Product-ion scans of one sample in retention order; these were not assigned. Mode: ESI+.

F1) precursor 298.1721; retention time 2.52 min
1. 126.0897 / 449
2. 166.0852 / 789
3. 178.0859 / 366
4. 180.1013 / 495
5. 211.1214 / 421
6. 212.1296 / 463
7. 225.1374 / 507
8. 271.1429 / 340
9. 285.1581 / 999
10. 286.1648 / 314

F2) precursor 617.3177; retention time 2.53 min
1. 148.0728 / 218
2. 190.0834 / 497
3. 202.0827 / 815
4. 281.1602 / 126
5. 315.1683 / 474
6. 327.1669 / 336
7. 367.1604 / 282
8. 492.2462 / 999
9. 493.2468 / 340
10. 595.3457 / 135

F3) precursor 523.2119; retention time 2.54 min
1. 107.0465 / 381
2. 108.0507 / 51
3. 188.0685 / 63
4. 236.1061 / 374
5. 237.1099 / 85
6. 252.0999 / 99
7. 294.1118 / 999
8. 295.1158 / 127
9. 400.1534 / 310
10. 401.1434 / 52

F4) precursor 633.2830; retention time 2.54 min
1. 345.1857 / 119
2. 383.1291 / 545
3. 401.1400 / 927
4. 402.1432 / 237
5. 470.2645 / 214
6. 508.2135 / 999
7. 509.2129 / 326
8. 526.2178 / 150
9. 595.3524 / 164
10. 622.0291 / 179

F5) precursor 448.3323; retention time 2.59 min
1. 128.0689 / 188
2. 273.2202 / 46
3. 430.3309 / 999
4. 431.3343 / 302

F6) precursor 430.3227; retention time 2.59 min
1. 100.0733 / 75
2. 128.0690 / 999
3. 156.1021 / 134
4. 161.1312 / 235
5. 187.1532 / 56
6. 189.1608 / 51
7. 255.2113 / 65
8. 273.2170 / 138
9. 383.2964 / 60
10. 414.3412 / 50

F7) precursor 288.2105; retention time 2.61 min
1. 85.0272 / 999
2. 117.0726 / 40
3. 120.9520 / 53
4. 144.1038 / 186
5. 145.1050 / 57
6. 229.1453 / 221

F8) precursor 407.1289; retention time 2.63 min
1. 258.0302 / 233
2. 260.0273 / 59
3. 286.0268 / 999
4. 287.0298 / 133
5. 288.0236 / 236
6. 318.0547 / 134
7. 339.2138 / 47

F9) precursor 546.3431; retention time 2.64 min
1. 110.0702 / 317
2. 156.0765 / 999
3. 157.0799 / 129
4. 337.2502 / 132
5. 492.3214 / 577
6. 493.3244 / 152
7. 510.3308 / 435
8. 511.3359 / 251
9. 528.3433 / 474
10. 529.3470 / 109

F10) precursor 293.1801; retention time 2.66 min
1. 94.0539 / 54
2. 108.0787 / 999
3. 122.0961 / 172
4. 126.0890 / 78
5. 150.0915 / 187
6. 168.1015 / 669

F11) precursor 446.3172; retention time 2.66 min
1. 128.0673 / 66
2. 156.0996 / 50
3. 161.1322 / 143
4. 255.2101 / 55
5. 271.2073 / 145
6. 273.2198 / 197
7. 428.3149 / 999
8. 429.3202 / 313
9. 430.3315 / 475
10. 431.3374 / 72

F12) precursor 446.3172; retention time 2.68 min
1. 128.0691 / 214
2. 156.1024 / 71
3. 161.1309 / 108
4. 255.2104 / 145
5. 271.2086 / 170
6. 273.2193 / 151
7. 428.3145 / 999
8. 429.3152 / 310
9. 430.3304 / 982
10. 431.3357 / 174

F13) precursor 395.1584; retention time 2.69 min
1. 150.9651 / 54
2. 175.1063 / 50
3. 216.0815 / 59
4. 243.0881 / 999
5. 244.0957 / 147
6. 288.1225 / 164
7. 289.1229 / 84
8. 303.1837 / 49
9. 336.1780 / 48
10. 339.2214 / 102

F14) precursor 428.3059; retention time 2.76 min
1. 128.0675 / 999
2. 140.1023 / 113
3. 150.0656 / 117
4. 157.0971 / 169
5. 161.1289 / 217
6. 183.9792 / 109
7. 213.0295 / 118
8. 228.0438 / 125
9. 271.2043 / 155
10. 426.3053 / 112

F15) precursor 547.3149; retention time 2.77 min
1. 126.0879 / 47
2. 255.1498 / 46
3. 271.1418 / 121
4. 272.1520 / 211
5. 297.1609 / 260
6. 298.1665 / 999
7. 299.1717 / 246
8. 422.2419 / 520
9. 423.2468 / 179
10. 424.2479 / 56

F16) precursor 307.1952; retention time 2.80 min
1. 108.0806 / 52
2. 122.0951 / 675
3. 123.1005 / 59
4. 126.0915 / 61
5. 136.1099 / 77
6. 164.1047 / 145
7. 182.1171 / 999
8. 183.1194 / 116
9. 247.1814 / 172

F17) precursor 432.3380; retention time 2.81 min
1. 161.1322 / 383
2. 163.1138 / 109
3. 255.2121 / 313
4. 273.2218 / 674
5. 274.2238 / 169
6. 414.2910 / 131
7. 414.3368 / 999
8. 415.3416 / 305
9. 430.3265 / 98
10. 432.3416 / 187

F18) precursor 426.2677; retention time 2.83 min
1. 126.0929 / 47
2. 150.0898 / 60
3. 180.1027 / 77
4. 272.1541 / 80
5. 300.1841 / 102
6. 301.1911 / 999
7. 302.1950 / 166
8. 303.1960 / 54

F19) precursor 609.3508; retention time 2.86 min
1. 126.0893 / 106
2. 175.0295 / 69
3. 180.1008 / 272
4. 358.1959 / 155
5. 359.1956 / 929
6. 360.2096 / 152
7. 482.0998 / 74
8. 483.1588 / 124
9. 484.2785 / 999
10. 485.2878 / 286

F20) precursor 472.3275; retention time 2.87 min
1. 123.0821 / 117
2. 135.0811 / 325
3. 149.0918 / 203
4. 161.1331 / 353
5. 255.2087 / 424
6. 273.2207 / 999
7. 274.2265 / 189
8. 412.3204 / 345
9. 443.3097 / 176
10. 444.3166 / 121

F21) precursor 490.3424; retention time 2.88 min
1. 135.0786 / 314
2. 147.0799 / 154
3. 147.1158 / 89
4. 149.0943 / 168
5. 161.1309 / 327
6. 255.2109 / 386
7. 273.2202 / 999
8. 274.2254 / 183
9. 412.3213 / 328
10. 443.3130 / 171

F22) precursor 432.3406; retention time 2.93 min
1. 112.0743 / 138
2. 161.1311 / 53
3. 255.2084 / 46
4. 273.2187 / 71
5. 414.3358 / 999
6. 415.3392 / 321
7. 416.3443 / 68

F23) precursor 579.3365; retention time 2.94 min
1. 299.1744 / 105
2. 300.1870 / 246
3. 394.2113 / 85
4. 422.2411 / 976
5. 423.2483 / 999
6. 424.2567 / 441
7. 425.2610 / 88
8. 436.1762 / 246
9. 437.1779 / 155
10. 547.3237 / 160

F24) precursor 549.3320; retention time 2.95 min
1. 166.0849 / 55
2. 257.1634 / 43
3. 299.1740 / 207
4. 300.1803 / 162
5. 301.1904 / 999
6. 302.1926 / 157
7. 424.2592 / 899
8. 425.2624 / 252
9. 426.2739 / 723
10. 427.2777 / 234

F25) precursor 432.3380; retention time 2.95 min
1. 112.0742 / 217
2. 161.1320 / 54
3. 273.2197 / 56
4. 414.3360 / 999
5. 415.3392 / 276
6. 416.3456 / 43

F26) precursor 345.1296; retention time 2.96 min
1. 165.0692 / 226
2. 166.0763 / 604
3. 167.0798 / 61
4. 193.0753 / 43
5. 201.0456 / 999
6. 202.0488 / 128
7. 203.0428 / 264

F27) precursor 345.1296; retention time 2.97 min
1. 165.0689 / 227
2. 166.0765 / 624
3. 167.0808 / 82
4. 193.0753 / 44
5. 201.0457 / 999
6. 202.0491 / 144
7. 203.0423 / 259

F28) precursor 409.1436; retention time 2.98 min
1. 165.0087 / 311
2. 170.0596 / 426
3. 206.0355 / 999
4. 208.0589 / 933
5. 220.0520 / 748
6. 238.0630 / 636
7. 260.0476 / 260
8. 294.0870 / 321
9. 334.0831 / 560
10. 377.1249 / 268

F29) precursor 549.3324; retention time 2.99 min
1. 299.1747 / 474
2. 300.1822 / 999
3. 301.1858 / 188
4. 424.2586 / 101
5. 425.2661 / 158
6. 426.2699 / 47

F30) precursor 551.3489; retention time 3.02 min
1. 299.1748 / 470
2. 300.1821 / 999
3. 301.1873 / 350
4. 302.1917 / 58
5. 424.2590 / 94
6. 425.2669 / 140
7. 426.2733 / 272
8. 427.2787 / 86
9. 549.3420 / 148

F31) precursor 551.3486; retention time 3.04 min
1. 299.1742 / 106
2. 300.1818 / 232
3. 301.1902 / 678
4. 302.1938 / 130
5. 426.2742 / 999
6. 427.2770 / 297

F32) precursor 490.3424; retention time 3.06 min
1. 161.1313 / 165
2. 255.2097 / 172
3. 273.2206 / 497
4. 274.2242 / 104
5. 383.2931 / 302
6. 412.3199 / 321
7. 413.3219 / 95
8. 430.3304 / 999
9. 431.3340 / 291
10. 472.3415 / 149

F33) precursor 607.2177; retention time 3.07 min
1. 168.1014 / 263
2. 180.1031 / 63
3. 299.1361 / 55
4. 301.1555 / 85
5. 315.0482 / 999
6. 316.0519 / 238
7. 421.2295 / 58
8. 464.2156 / 207
9. 465.2269 / 142
10. 589.2997 / 126

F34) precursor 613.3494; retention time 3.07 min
1. 159.1151 / 80
2. 180.1008 / 939
3. 181.1044 / 103
4. 253.1943 / 94
5. 305.1826 / 88
6. 349.2855 / 121
7. 367.3005 / 136
8. 385.3106 / 999
9. 386.3114 / 140
10. 403.3204 / 137

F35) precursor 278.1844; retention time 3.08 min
1. 105.0678 / 314
2. 117.0683 / 352
3. 178.0759 / 294
4. 179.0841 / 333
5. 191.0843 / 999
6. 203.0847 / 309
7. 204.0920 / 337
8. 205.1004 / 526
9. 218.1084 / 638
10. 233.1317 / 586

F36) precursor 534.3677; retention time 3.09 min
1. 161.0944 / 139
2. 281.2233 / 160
3. 299.2356 / 442
4. 317.2445 / 242
5. 427.3219 / 237
6. 445.1557 / 126
7. 456.3466 / 318
8. 474.3550 / 999
9. 475.3608 / 335
10. 516.3621 / 166

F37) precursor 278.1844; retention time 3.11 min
1. 105.0681 / 409
2. 117.0681 / 469
3. 178.0772 / 333
4. 179.0841 / 394
5. 191.0845 / 999
6. 203.0844 / 357
7. 204.0921 / 351
8. 205.1001 / 550
9. 218.1079 / 707
10. 233.1319 / 524

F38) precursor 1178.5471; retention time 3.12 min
1. 126.0546 / 313
2. 144.0644 / 245
3. 167.0337 / 187
4. 186.0744 / 305
5. 189.0846 / 195
6. 197.0427 / 163
7. 204.0859 / 533
8. 217.0825 / 305
9. 274.0924 / 999
10. 292.1016 / 359

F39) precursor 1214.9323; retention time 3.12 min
1. 138.0532 / 127
2. 167.0323 / 235
3. 186.0751 / 212
4. 189.0847 / 190
5. 204.0859 / 307
6. 217.0831 / 192
7. 256.0843 / 113
8. 274.0928 / 999
9. 288.1233 / 128
10. 292.1028 / 372

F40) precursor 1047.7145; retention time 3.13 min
1. 126.0512 / 273
2. 144.0659 / 187
3. 167.0334 / 247
4. 186.0763 / 475
5. 189.0855 / 333
6. 204.0853 / 778
7. 217.0796 / 327
8. 274.0918 / 999
9. 288.1160 / 271
10. 292.1009 / 277

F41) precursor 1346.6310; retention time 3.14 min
1. 126.0547 / 168
2. 155.0700 / 189
3. 186.0749 / 693
4. 204.0853 / 827
5. 217.0830 / 211
6. 256.0824 / 206
7. 274.0927 / 999
8. 275.0949 / 211
9. 292.1022 / 384
10. 366.1367 / 182

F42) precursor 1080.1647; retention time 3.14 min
1. 144.0639 / 112
2. 167.0340 / 177
3. 186.0749 / 301
4. 189.0863 / 158
5. 204.0848 / 345
6. 217.0822 / 242
7. 256.0829 / 140
8. 274.0900 / 999
9. 275.0937 / 146
10. 292.1006 / 392

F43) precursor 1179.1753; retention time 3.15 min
1. 126.0525 / 223
2. 138.0536 / 180
3. 144.0647 / 183
4. 167.0335 / 178
5. 186.0749 / 410
6. 189.0847 / 187
7. 204.0847 / 674
8. 217.0803 / 302
9. 274.0923 / 999
10. 292.1021 / 321

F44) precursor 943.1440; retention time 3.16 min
1. 126.0533 / 345
2. 138.0536 / 389
3. 144.0622 / 262
4. 186.0753 / 324
5. 189.0862 / 430
6. 204.0851 / 582
7. 217.0809 / 676
8. 256.0773 / 258
9. 274.0891 / 999
10. 288.1163 / 226

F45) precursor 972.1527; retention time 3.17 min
1. 126.0532 / 274
2. 138.0538 / 147
3. 167.0333 / 194
4. 186.0742 / 329
5. 189.0877 / 284
6. 197.0457 / 165
7. 204.0852 / 321
8. 217.0815 / 313
9. 274.0912 / 999
10. 292.1008 / 231

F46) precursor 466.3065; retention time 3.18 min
1. 158.0798 / 306
2. 199.1471 / 360
3. 209.1328 / 423
4. 213.1642 / 362
5. 227.1422 / 490
6. 227.1772 / 320
7. 319.2407 / 610
8. 337.2518 / 999
9. 412.2835 / 892
10. 413.2869 / 261

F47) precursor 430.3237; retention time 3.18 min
1. 112.0745 / 180
2. 136.0743 / 58
3. 161.1301 / 122
4. 255.2089 / 66
5. 271.2080 / 142
6. 272.2074 / 86
7. 337.2493 / 88
8. 412.3200 / 999
9. 413.3249 / 376
10. 414.3347 / 472

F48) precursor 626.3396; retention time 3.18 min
1. 215.1793 / 42
2. 321.2576 / 67
3. 339.2673 / 110
4. 414.3001 / 341
5. 415.3051 / 89
6. 541.0108 / 109
7. 559.0193 / 51
8. 622.0289 / 51
9. 623.0300 / 999
10. 624.0319 / 356

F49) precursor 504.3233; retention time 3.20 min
1. 161.1301 / 342
2. 192.1024 / 119
3. 196.0912 / 166
4. 255.2082 / 295
5. 273.2198 / 999
6. 274.2251 / 299
7. 426.2987 / 277
8. 444.3096 / 758
9. 445.3100 / 207
10. 486.3169 / 209

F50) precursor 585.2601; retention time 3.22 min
1. 267.1152 / 231
2. 285.1223 / 725
3. 286.1281 / 183
4. 287.1391 / 348
5. 299.1407 / 999
6. 300.1431 / 208
7. 558.0154 / 234
8. 568.2506 / 307
9. 569.2513 / 202
10. 585.2681 / 298

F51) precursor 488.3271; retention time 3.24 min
1. 161.1296 / 248
2. 271.2050 / 999
3. 272.2061 / 195
4. 273.2169 / 148
5. 381.2770 / 255
6. 410.3022 / 447
7. 428.3164 / 894
8. 429.3186 / 317
9. 430.3276 / 154
10. 488.3339 / 208

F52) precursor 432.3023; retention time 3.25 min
1. 135.1174 / 129
2. 140.1052 / 215
3. 161.1335 / 160
4. 162.1245 / 349
5. 255.2089 / 465
6. 273.2198 / 499
7. 412.3188 / 240
8. 414.3363 / 999
9. 415.3404 / 339
10. 430.3294 / 136

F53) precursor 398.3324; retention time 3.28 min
1. 115.9580 / 753
2. 133.9692 / 999
3. 204.9725 / 321
4. 243.9362 / 248
5. 247.9320 / 464
6. 337.1989 / 301
7. 339.2205 / 606
8. 362.3149 / 391
9. 381.3185 / 346
10. 396.3334 / 584

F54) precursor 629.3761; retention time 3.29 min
1. 145.0999 / 75
2. 159.1141 / 76
3. 253.1942 / 89
4. 363.3026 / 97
5. 364.3122 / 85
6. 381.3131 / 999
7. 382.3202 / 198
8. 399.3243 / 435
9. 400.3325 / 125
10. 417.3341 / 100

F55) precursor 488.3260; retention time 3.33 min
1. 161.1312 / 307
2. 271.2050 / 777
3. 272.2080 / 166
4. 381.2777 / 331
5. 410.3052 / 383
6. 411.3058 / 108
7. 428.3153 / 999
8. 429.3194 / 284
9. 430.3297 / 228
10. 470.3262 / 111

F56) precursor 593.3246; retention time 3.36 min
1. 180.1013 / 383
2. 181.1052 / 102
3. 299.0494 / 60
4. 301.1533 / 999
5. 302.1554 / 231
6. 343.1589 / 42
7. 345.1860 / 42
8. 466.2365 / 43
9. 467.2361 / 50
10. 470.2746 / 60

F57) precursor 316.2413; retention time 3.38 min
1. 85.0266 / 999
2. 86.0274 / 42
3. 137.1332 / 55
4. 144.1013 / 363
5. 155.1431 / 70
6. 162.1123 / 42
7. 173.1581 / 57
8. 257.1757 / 184
9. 258.1774 / 57
10. 316.2456 / 396

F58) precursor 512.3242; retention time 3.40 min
1. 104.1057 / 149
2. 184.0723 / 999
3. 185.0765 / 72

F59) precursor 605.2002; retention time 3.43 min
1. 315.0477 / 165
2. 316.0541 / 43
3. 480.1286 / 999
4. 481.1315 / 300
5. 482.1367 / 57

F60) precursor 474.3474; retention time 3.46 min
1. 149.0947 / 188
2. 161.1319 / 310
3. 255.2106 / 327
4. 273.2205 / 999
5. 274.2245 / 172
6. 385.3091 / 273
7. 396.3247 / 144
8. 414.3361 / 900
9. 415.3398 / 238
10. 456.3474 / 133

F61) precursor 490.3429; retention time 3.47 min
1. 255.2097 / 313
2. 273.2213 / 501
3. 274.2239 / 101
4. 383.2935 / 283
5. 384.2980 / 85
6. 412.3196 / 302
7. 413.3229 / 98
8. 430.3303 / 999
9. 431.3333 / 310
10. 472.3415 / 144

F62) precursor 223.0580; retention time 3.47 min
1. 133.0105 / 132
2. 151.0239 / 139
3. 164.9847 / 100
4. 169.0340 / 260
5. 191.0002 / 840
6. 191.9999 / 171
7. 207.0301 / 807
8. 209.0109 / 999
9. 210.0142 / 233
10. 211.0082 / 209

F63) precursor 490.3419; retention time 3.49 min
1. 161.1310 / 88
2. 255.2101 / 379
3. 273.2207 / 546
4. 274.2241 / 88
5. 383.2937 / 317
6. 412.3201 / 321
7. 413.3231 / 95
8. 430.3307 / 999
9. 431.3345 / 300
10. 472.3417 / 153

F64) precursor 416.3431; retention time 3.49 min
1. 147.1160 / 204
2. 159.1151 / 150
3. 161.1316 / 999
4. 162.1353 / 122
5. 255.2106 / 765
6. 256.2145 / 154
7. 273.2205 / 935
8. 274.2234 / 188
9. 398.3414 / 925
10. 399.3444 / 298

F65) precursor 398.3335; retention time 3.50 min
1. 98.0937 / 999

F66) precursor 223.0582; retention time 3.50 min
1. 140.9462 / 79
2. 169.0333 / 282
3. 179.9942 / 99
4. 190.9986 / 999
5. 191.9986 / 101
6. 196.9732 / 129
7. 207.0311 / 447
8. 208.0343 / 183
9. 209.0116 / 733
10. 210.0085 / 97

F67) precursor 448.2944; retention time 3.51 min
1. 145.1014 / 339
2. 199.1481 / 247
3. 213.1622 / 198
4. 309.2574 / 999
5. 310.2575 / 186
6. 337.0253 / 206
7. 337.2498 / 338
8. 355.2647 / 265
9. 356.2664 / 151
10. 393.0864 / 157

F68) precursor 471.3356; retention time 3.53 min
1. 145.0999 / 221
2. 161.1329 / 472
3. 175.1454 / 204
4. 199.1473 / 191
5. 201.1627 / 223
6. 203.1757 / 212
7. 255.2113 / 330
8. 273.2202 / 999
9. 385.3137 / 212
10. 414.3354 / 691

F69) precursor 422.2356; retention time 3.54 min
1. 130.0629 / 999
2. 131.0657 / 88
3. 150.0910 / 43
4. 168.1014 / 318
5. 169.1048 / 61
6. 180.1014 / 338
7. 286.0268 / 72
8. 293.1838 / 41

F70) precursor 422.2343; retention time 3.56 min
1. 108.0759 / 41
2. 130.0636 / 999
3. 168.1009 / 300
4. 180.1012 / 291
5. 258.0337 / 56
6. 286.0258 / 189
7. 287.0276 / 55
8. 288.0232 / 95
9. 293.1876 / 60

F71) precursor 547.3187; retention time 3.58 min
1. 255.1490 / 397
2. 256.1521 / 69
3. 422.2439 / 999
4. 423.2472 / 277
5. 424.2499 / 41

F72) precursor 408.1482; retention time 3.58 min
1. 123.0422 / 71
2. 185.1001 / 63
3. 205.0798 / 66
4. 263.0811 / 999
5. 264.0826 / 206
6. 281.0953 / 185
7. 291.0769 / 60
8. 309.0858 / 169
9. 337.2065 / 70
10. 339.2202 / 125

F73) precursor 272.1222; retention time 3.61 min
1. 115.0355 / 71
2. 115.0548 / 243
3. 117.0710 / 76
4. 135.0433 / 188
5. 136.0482 / 97
6. 137.0838 / 69
7. 143.0484 / 271
8. 171.0433 / 301
9. 201.0548 / 999
10. 202.0571 / 202

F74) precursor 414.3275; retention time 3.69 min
1. 114.0913 / 195
2. 126.1279 / 203
3. 147.1174 / 197
4. 161.1317 / 911
5. 213.1644 / 198
6. 255.2135 / 339
7. 271.2030 / 999
8. 273.2206 / 257
9. 396.3261 / 684
10. 397.3307 / 258

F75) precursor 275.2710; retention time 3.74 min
1. 88.0735 / 161
2. 102.0897 / 134
3. 106.0866 / 347
4. 212.2352 / 165
5. 228.2233 / 59
6. 230.2459 / 177
7. 256.2625 / 999
8. 257.2661 / 115

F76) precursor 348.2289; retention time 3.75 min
1. 130.0642 / 228
2. 149.0694 / 634
3. 158.0579 / 240
4. 159.0670 / 320
5. 175.0851 / 999
6. 192.0649 / 367
7. 218.0818 / 632
8. 221.0918 / 756
9. 244.2047 / 226
10. 287.2104 / 444

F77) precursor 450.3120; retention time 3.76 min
1. 147.1164 / 237
2. 158.0800 / 271
3. 161.1302 / 249
4. 201.1636 / 592
5. 215.1796 / 461
6. 321.2568 / 520
7. 339.2670 / 881
8. 340.2712 / 258
9. 414.3008 / 999
10. 415.3034 / 286

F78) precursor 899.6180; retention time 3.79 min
1. 120.0833 / 77
2. 155.0623 / 75
3. 159.0944 / 76
4. 339.2652 / 128
5. 414.3018 / 999
6. 415.3012 / 315
7. 416.3033 / 73
8. 432.3096 / 289
9. 450.3131 / 82
10. 451.1778 / 97

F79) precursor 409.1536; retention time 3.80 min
1. 161.1318 / 238
2. 180.1013 / 376
3. 285.1891 / 246
4. 321.2168 / 275
5. 337.2077 / 233
6. 339.2163 / 999
7. 340.2260 / 302
8. 357.2339 / 289
9. 362.2976 / 246
10. 407.2379 / 236

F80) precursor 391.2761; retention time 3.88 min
1. 147.1163 / 272
2. 159.1154 / 206
3. 161.1311 / 201
4. 199.1459 / 170
5. 201.1634 / 312
6. 215.1785 / 999
7. 309.2571 / 267
8. 327.2687 / 445
9. 337.2517 / 171
10. 355.2633 / 320

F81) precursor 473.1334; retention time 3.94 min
1. 131.0835 / 356
2. 135.1183 / 350
3. 161.1356 / 498
4. 175.1483 / 397
5. 189.1609 / 852
6. 201.1647 / 822
7. 205.1576 / 796
8. 215.1800 / 365
9. 221.1540 / 394
10. 361.1353 / 999

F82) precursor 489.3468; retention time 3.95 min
1. 159.1150 / 200
2. 177.1618 / 275
3. 187.1494 / 370
4. 189.1626 / 653
5. 191.1788 / 228
6. 201.1628 / 844
7. 203.1812 / 203
8. 205.1581 / 999
9. 219.1729 / 429
10. 407.3319 / 461

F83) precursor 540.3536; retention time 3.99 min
1. 104.1063 / 160
2. 123.1089 / 43
3. 182.0989 / 44
4. 184.0732 / 999
5. 185.0764 / 110
6. 522.3539 / 70

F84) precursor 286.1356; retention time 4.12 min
1. 115.0528 / 192
2. 135.0431 / 240
3. 143.0480 / 189
4. 159.0423 / 55
5. 171.0432 / 156
6. 173.0588 / 81
7. 201.0540 / 999
8. 202.0573 / 146

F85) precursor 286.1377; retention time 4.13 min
1. 115.0525 / 211
2. 135.0426 / 258
3. 143.0483 / 239
4. 159.0432 / 53
5. 171.0435 / 206
6. 173.0583 / 82
7. 201.0540 / 999
8. 202.0578 / 128

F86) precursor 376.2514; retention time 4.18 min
1. 147.1156 / 160
2. 161.1330 / 149
3. 208.1426 / 199
4. 209.1275 / 748
5. 210.1318 / 167
6. 218.1273 / 283
7. 275.1758 / 226
8. 292.2016 / 999
9. 293.1863 / 600
10. 302.1866 / 989

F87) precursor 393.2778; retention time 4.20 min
1. 187.1435 / 45
2. 209.1270 / 89
3. 275.1777 / 62
4. 292.2042 / 195
5. 293.1923 / 72
6. 302.1867 / 245
7. 358.2384 / 66
8. 376.2593 / 999
9. 377.2656 / 227
10. 378.2626 / 68

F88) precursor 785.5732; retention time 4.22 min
1. 135.1186 / 79
2. 184.0742 / 103
3. 207.1387 / 57
4. 221.1511 / 74
5. 247.1708 / 70
6. 339.2678 / 228
7. 357.2784 / 999
8. 358.2858 / 298
9. 359.2842 / 61
10. 375.2942 / 85

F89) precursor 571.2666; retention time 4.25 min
1. 135.0455 / 72
2. 151.1033 / 59
3. 199.0744 / 47
4. 201.0537 / 729
5. 202.0586 / 61
6. 286.1435 / 999
7. 287.1473 / 145
8. 447.2400 / 49
9. 490.0136 / 55
10. 557.3414 / 44

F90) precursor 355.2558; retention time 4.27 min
1. 133.1009 / 225
2. 145.0999 / 979
3. 149.1312 / 256
4. 159.1165 / 215
5. 199.1484 / 353
6. 201.1631 / 174
7. 213.1653 / 220
8. 227.1757 / 183
9. 309.2574 / 999
10. 310.2627 / 251

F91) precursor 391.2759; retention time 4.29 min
1. 145.0999 / 665
2. 149.1315 / 237
3. 199.1469 / 329
4. 201.1628 / 268
5. 213.1633 / 290
6. 215.1791 / 281
7. 309.2570 / 999
8. 310.2616 / 203
9. 337.2520 / 210
10. 355.2632 / 426

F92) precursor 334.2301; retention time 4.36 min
1. 86.0955 / 351
2. 108.9154 / 65
3. 112.0726 / 118
4. 123.0423 / 999
5. 124.0456 / 70
6. 149.0591 / 82
7. 154.1211 / 105
8. 224.2010 / 136
9. 249.1518 / 78
10. 331.2112 / 104

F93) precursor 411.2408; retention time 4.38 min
1. 105.0735 / 173
2. 147.1136 / 261
3. 161.1297 / 247
4. 167.0916 / 999
5. 173.9827 / 173
6. 197.1311 / 323
7. 202.1026 / 217
8. 209.1450 / 164
9. 339.2186 / 325
10. 350.3064 / 181

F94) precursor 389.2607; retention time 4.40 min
1. 133.0998 / 266
2. 145.0999 / 511
3. 147.1153 / 988
4. 197.1308 / 345
5. 199.1479 / 484
6. 211.1469 / 334
7. 213.1624 / 463
8. 307.2423 / 285
9. 325.2513 / 999
10. 335.2356 / 355

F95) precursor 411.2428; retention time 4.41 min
1. 123.0824 / 34
2. 135.0804 / 25
3. 135.1153 / 29
4. 147.1164 / 28
5. 281.0977 / 36
6. 286.2357 / 25
7. 334.2690 / 39
8. 340.2228 / 36
9. 395.2922 / 32
10. 411.2484 / 999

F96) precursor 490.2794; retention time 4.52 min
1. 104.1053 / 545
2. 146.9808 / 348
3. 184.0738 / 213
4. 285.2434 / 290
5. 286.2434 / 84
6. 302.1369 / 47
7. 431.2170 / 999
8. 432.2175 / 208
9. 447.1731 / 56
10. 450.2937 / 90

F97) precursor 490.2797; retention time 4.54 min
1. 104.1050 / 387
2. 146.9816 / 287
3. 184.0744 / 62
4. 216.9723 / 43
5. 285.2407 / 504
6. 286.2482 / 105
7. 431.2165 / 999
8. 432.2164 / 207
9. 450.3000 / 57
10. 490.2857 / 125

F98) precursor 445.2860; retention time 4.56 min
1. 109.0634 / 365
2. 165.1262 / 324
3. 173.0963 / 372
4. 227.1451 / 432
5. 265.1585 / 373
6. 301.1795 / 369
7. 331.2238 / 389
8. 409.2748 / 551
9. 427.2845 / 999
10. 428.2873 / 318

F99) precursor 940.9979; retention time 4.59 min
1. 129.1022 / 162
2. 181.0976 / 77
3. 187.1065 / 999
4. 188.1108 / 101
5. 209.0930 / 82
6. 242.1863 / 70
7. 298.1398 / 184
8. 300.1530 / 91
9. 316.1473 / 109
10. 499.2841 / 94

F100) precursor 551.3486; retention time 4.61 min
1. 124.0749 / 47
2. 136.1104 / 521
3. 180.1015 / 999
4. 181.1046 / 79
5. 259.1808 / 430
6. 260.1841 / 58
7. 300.1846 / 42
8. 301.1897 / 70
9. 426.2735 / 113
10. 427.2798 / 48

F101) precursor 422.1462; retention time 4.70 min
1. 201.0803 / 57
2. 242.1043 / 77
3. 256.1243 / 120
4. 257.1329 / 50
5. 270.1404 / 999
6. 271.1434 / 174
7. 284.1548 / 248
8. 285.1602 / 62
9. 342.1604 / 94
10. 344.1777 / 126

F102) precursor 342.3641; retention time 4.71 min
1. 95.0870 / 216
2. 135.0954 / 240
3. 184.1996 / 219
4. 186.2213 / 459
5. 200.1984 / 481
6. 202.2164 / 999

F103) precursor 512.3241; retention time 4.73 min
1. 104.1049 / 239
2. 124.9985 / 80
3. 184.0725 / 999
4. 185.0746 / 86
5. 258.1029 / 41
6. 494.3203 / 43

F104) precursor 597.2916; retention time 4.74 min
1. 95.0819 / 61
2. 98.9835 / 121
3. 123.1152 / 79
4. 155.0116 / 75
5. 163.1421 / 76
6. 184.0714 / 51
7. 261.0361 / 123
8. 335.0719 / 73
9. 337.2721 / 999
10. 338.2774 / 221

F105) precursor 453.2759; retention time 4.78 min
1. 104.1050 / 68
2. 163.1480 / 59
3. 177.0886 / 45
4. 184.0719 / 72
5. 280.2642 / 176
6. 281.2667 / 92
7. 311.2581 / 999
8. 312.2585 / 167
9. 357.2798 / 219
10. 415.2836 / 191

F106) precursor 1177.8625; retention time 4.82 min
1. 339.2675 / 65
2. 357.2780 / 999
3. 358.2811 / 250
4. 375.2888 / 142
5. 785.5902 / 67

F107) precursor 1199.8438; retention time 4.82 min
1. 415.2808 / 999
2. 416.2846 / 256
3. 433.2919 / 89
4. 807.5734 / 101
5. 808.5775 / 49

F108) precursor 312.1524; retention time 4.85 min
1. 131.0468 / 135
2. 141.0684 / 918
3. 142.0733 / 87
4. 169.0638 / 999
5. 170.0681 / 109
6. 197.0589 / 342
7. 199.0752 / 242
8. 200.0770 / 59
9. 227.0694 / 489
10. 228.0725 / 67

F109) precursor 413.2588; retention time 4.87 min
1. 135.1136 / 396
2. 147.1110 / 452
3. 159.1199 / 383
4. 173.1298 / 336
5. 184.0725 / 352
6. 187.1466 / 449
7. 213.1643 / 820
8. 229.1541 / 349
9. 337.2556 / 509
10. 355.2620 / 999

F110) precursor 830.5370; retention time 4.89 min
1. 173.0188 / 44
2. 215.1021 / 47
3. 268.2624 / 97
4. 299.2561 / 999
5. 300.2594 / 175
6. 379.2283 / 92
7. 422.2654 / 180
8. 440.2772 / 602
9. 441.2823 / 120
10. 516.3010 / 44

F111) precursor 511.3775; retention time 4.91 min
1. 120.0776 / 156
2. 137.1052 / 999
3. 225.1655 / 156
4. 229.1599 / 232
5. 321.2565 / 362
6. 339.2669 / 272
7. 340.2658 / 157
8. 475.3700 / 433
9. 476.3696 / 258
10. 493.3777 / 275

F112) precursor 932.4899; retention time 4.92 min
1. 129.1007 / 161
2. 184.0729 / 97
3. 187.1054 / 999
4. 188.1089 / 104
5. 209.0898 / 170
6. 298.1360 / 96
7. 316.1563 / 90
8. 371.1390 / 196
9. 484.2199 / 218
10. 597.3029 / 137

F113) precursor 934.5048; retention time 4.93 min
1. 171.1128 / 165
2. 187.1070 / 999
3. 341.2234 / 182
4. 343.1424 / 179
5. 371.1363 / 484
6. 456.2266 / 252
7. 484.2263 / 739
8. 485.2267 / 224
9. 597.2977 / 271
10. 598.2991 / 210

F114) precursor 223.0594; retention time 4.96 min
1. 169.0316 / 190
2. 171.0116 / 247
3. 187.9601 / 139
4. 191.0003 / 734
5. 192.0055 / 180
6. 196.9711 / 132
7. 206.9956 / 120
8. 207.0329 / 701
9. 208.0292 / 133
10. 209.0103 / 999

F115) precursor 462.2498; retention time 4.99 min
1. 165.0894 / 67
2. 177.1622 / 73
3. 195.0013 / 216
4. 228.9779 / 68
5. 299.2556 / 533
6. 300.2569 / 132
7. 308.9409 / 129
8. 419.2160 / 999
9. 420.2194 / 137
10. 435.1741 / 105

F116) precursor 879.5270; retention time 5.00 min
1. 216.0587 / 63
2. 268.2685 / 42
3. 299.2557 / 999
4. 300.2577 / 180
5. 379.2193 / 85
6. 380.2293 / 54
7. 422.2627 / 226
8. 423.2665 / 55
9. 440.2757 / 461
10. 441.2833 / 150

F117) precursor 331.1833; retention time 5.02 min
1. 173.0577 / 233
2. 191.1055 / 275
3. 197.0953 / 254
4. 203.1066 / 142
5. 215.1049 / 999
6. 225.1245 / 293
7. 229.1199 / 203
8. 243.1369 / 250
9. 267.1740 / 374
10. 285.1837 / 357

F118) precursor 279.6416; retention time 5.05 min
1. 104.1057 / 208
2. 112.9916 / 178
3. 124.9988 / 709
4. 136.9298 / 153
5. 172.9527 / 176
6. 181.0241 / 195
7. 184.0717 / 999
8. 190.9607 / 358
9. 216.9756 / 355
10. 240.0999 / 154

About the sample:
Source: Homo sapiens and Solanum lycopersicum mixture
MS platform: maXis
Extract: 70/30 methanol/water, SPE Oasis HLB
Material: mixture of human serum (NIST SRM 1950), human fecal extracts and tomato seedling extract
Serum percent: 75
Project: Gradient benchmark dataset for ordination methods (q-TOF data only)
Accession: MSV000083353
